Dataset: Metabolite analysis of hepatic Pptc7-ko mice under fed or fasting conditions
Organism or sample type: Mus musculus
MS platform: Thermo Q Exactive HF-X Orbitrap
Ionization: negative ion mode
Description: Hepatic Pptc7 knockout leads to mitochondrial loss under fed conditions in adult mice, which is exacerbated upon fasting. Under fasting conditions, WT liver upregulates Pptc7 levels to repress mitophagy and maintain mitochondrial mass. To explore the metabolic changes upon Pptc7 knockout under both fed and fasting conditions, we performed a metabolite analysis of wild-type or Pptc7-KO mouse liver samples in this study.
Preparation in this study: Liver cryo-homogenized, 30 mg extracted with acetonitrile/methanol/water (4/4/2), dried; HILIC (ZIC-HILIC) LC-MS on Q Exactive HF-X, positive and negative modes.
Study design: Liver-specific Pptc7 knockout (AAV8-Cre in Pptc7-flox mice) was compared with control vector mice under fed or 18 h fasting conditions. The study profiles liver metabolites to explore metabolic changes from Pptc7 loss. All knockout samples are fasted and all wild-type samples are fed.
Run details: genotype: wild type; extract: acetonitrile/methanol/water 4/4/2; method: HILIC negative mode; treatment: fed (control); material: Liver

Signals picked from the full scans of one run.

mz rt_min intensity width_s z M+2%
169.0166 0.64 3.7e6 6 - -
833.5185 0.64 3.1e6 5 - -
883.5339 0.64 2.4e6 5 - -
235.9532 0.64 2.3e6 10 - -
742.5394 0.64 2.2e6 4 1 -
647.3438 0.64 2.0e6 5 - -
208.9340 0.64 1.8e6 14 - -
760.4922 0.64 1.7e6 13 - -
856.5109 0.64 1.6e6 5 - -
861.5484 0.64 1.6e6 5 1 -
782.4979 0.64 1.6e6 5 - -
786.5061 0.64 1.2e6 13 1 -
745.5028 0.64 1.2e6 5 - -
351.2201 0.64 1.2e6 13 - -
186.9729 0.64 1.2e6 4 - -
357.2216 0.64 1.2e6 7 - -
832.5116 0.64 1.2e6 5 - -
723.4798 0.64 1.1e6 4 2 -
746.5107 0.64 1.1e6 4 - -
773.5332 0.64 9.3e5 4 - -
820.5131 0.64 9.3e5 5 1 29
115.9196 0.64 8.8e5 10 - -
830.4958 0.64 7.1e5 7 - -
712.4920 0.64 6.7e5 6 - -
228.0003 0.64 6.2e5 4 - -
967.5523 0.64 6.1e5 3 - -
530.2787 0.64 6.0e5 4 - -
854.4973 0.64 5.9e5 4 - -
909.5497 0.64 5.8e5 6 - -
246.9401 0.65 1.0e6 4 - -
112.9633 0.66 4.8e6 6 - -
82.9531 0.66 3.7e6 4 - -
114.9350 0.66 1.1e6 4 - -
101.9328 0.66 6.0e5 8 - -
280.1224 0.66 5.7e5 4 - -
112.9615 0.67 4.2e6 5 - -
112.6903 0.67 7.9e5 5 - -
113.2786 0.67 7.9e5 4 - -
101.0011 0.68 1.3e6 11 - -
432.2206 0.68 1.2e6 4 1 -
